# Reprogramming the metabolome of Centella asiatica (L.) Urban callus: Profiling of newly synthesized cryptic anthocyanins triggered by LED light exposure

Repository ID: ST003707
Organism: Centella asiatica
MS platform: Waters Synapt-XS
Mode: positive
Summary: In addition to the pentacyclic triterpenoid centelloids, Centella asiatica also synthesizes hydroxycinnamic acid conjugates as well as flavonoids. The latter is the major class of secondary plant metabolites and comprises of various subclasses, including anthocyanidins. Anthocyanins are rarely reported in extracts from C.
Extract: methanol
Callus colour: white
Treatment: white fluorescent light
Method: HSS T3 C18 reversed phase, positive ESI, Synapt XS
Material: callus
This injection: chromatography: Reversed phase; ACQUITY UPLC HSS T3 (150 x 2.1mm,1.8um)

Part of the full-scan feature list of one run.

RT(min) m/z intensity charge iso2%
1.24 460.237 8.3e3 1 5
1.25 305.048 1.2e3 - -
1.25 284.119 1.8e3 1 -
1.25 349.161 1.6e3 - -
1.26 172.073 4.9e3 1 -
1.26 210.077 4.4e3 - -
1.26 190.086 9.8e2 - -
1.26 233.131 1.7e4 1 -
1.26 308.115 1.7e4 1 -
1.26 175.122 1.7e4 - -
1.26 332.160 3.3e3 1 5
1.26 328.151 8.8e2 - -
1.27 150.069 2.0e3 - -
1.27 192.102 9.6e2 - -
1.27 374.140 8.6e2 - -
1.27 215.155 8.4e2 - -
1.27 182.095 5.8e4 1 1
1.27 235.137 5.6e4 1 -
1.27 148.054 8.8e3 1 4
1.27 162.071 8.3e3 1 5
1.27 268.125 7.7e3 1 -
1.27 158.101 4.0e3 - -
1.27 165.067 3.7e3 1 -
1.27 237.148 8.7e2 - -
1.27 231.008 9.4e3 - -
1.27 524.237 2.3e3 1 5
1.28 215.033 6.5e3 1 -
1.28 229.173 3.6e3 1 -
1.28 407.063 9.4e2 - -
1.30 226.172 4.7e4 1 1
1.30 231.103 4.3e3 1 -
1.30 209.145 3.1e3 - -
1.30 381.109 8.1e3 1 9
1.30 365.133 3.5e3 - -
1.30 247.077 2.9e3 1 -
1.30 423.127 8.5e2 1 -
1.31 360.178 5.1e3 - -
1.32 241.173 5.0e3 - -
1.32 214.088 1.0e3 - -
1.33 358.141 1.5e3 - -
1.33 246.164 1.1e3 - -
1.35 254.182 5.9e4 1 1
1.37 474.255 2.0e4 1 -
1.37 374.138 4.7e3 1 -
1.37 334.186 9.9e2 - -
1.37 237.105 2.1e3 1 -
1.37 254.180 1.1e4 - -
1.39 344.123 4.2e3 1 3
1.41 263.089 2.6e3 - -
1.41 231.151 1.7e3 - -
1.42 400.178 9.0e2 1 -
1.43 212.120 2.0e3 - -
1.44 360.178 2.9e3 - -
1.45 160.120 6.9e3 1 -
1.46 237.105 1.2e3 - -
1.46 277.208 9.3e2 - -
1.46 228.188 9.0e2 - -
1.47 474.255 1.9e4 1 4
1.49 418.166 4.6e3 1 6
1.49 456.243 9.3e2 - -
1.50 176.106 1.0e3 - -
1.50 212.120 3.9e3 1 -
1.50 184.074 1.3e3 - -
1.51 195.092 2.0e3 1 -
1.53 185.107 1.6e3 - -
1.53 258.163 1.3e3 1 -
1.53 195.128 5.1e3 1 -
1.54 254.182 1.8e5 1 1
1.54 371.269 3.8e3 - -
1.58 221.109 1.4e3 1 -
1.58 312.152 8.6e2 1 -
1.59 384.253 5.8e3 1 -
1.59 270.175 5.2e3 1 3
1.59 275.131 4.0e3 1 -
1.59 291.106 3.1e3 1 10
1.60 253.148 2.6e3 - -
1.61 199.123 1.1e3 - -
1.62 360.178 1.8e3 - -
1.64 298.137 1.5e3 1 10
1.65 155.094 5.0e3 1 -
1.66 247.144 8.6e2 - -
1.67 347.171 4.0e3 1 -
1.67 185.107 1.1e3 - -
1.67 203.155 9.6e2 - -
1.68 189.138 1.1e3 - -
1.68 176.105 2.0e3 - -
1.69 256.196 2.1e3 1 -
1.72 251.169 6.0e3 1 -
1.77 342.167 2.3e3 1 -
1.78 322.153 4.7e3 1 3
1.83 298.137 1.1e3 1 -
1.84 426.230 1.3e3 - -
1.85 472.185 1.1e3 - -
1.88 312.152 1.7e4 1 2
1.88 333.083 2.5e3 1 -
1.88 611.227 1.9e3 1 -
1.89 245.114 3.4e3 1 7
1.89 249.079 1.9e3 1 -
1.89 317.108 1.6e3 1 -
1.89 460.217 8.7e2 - -
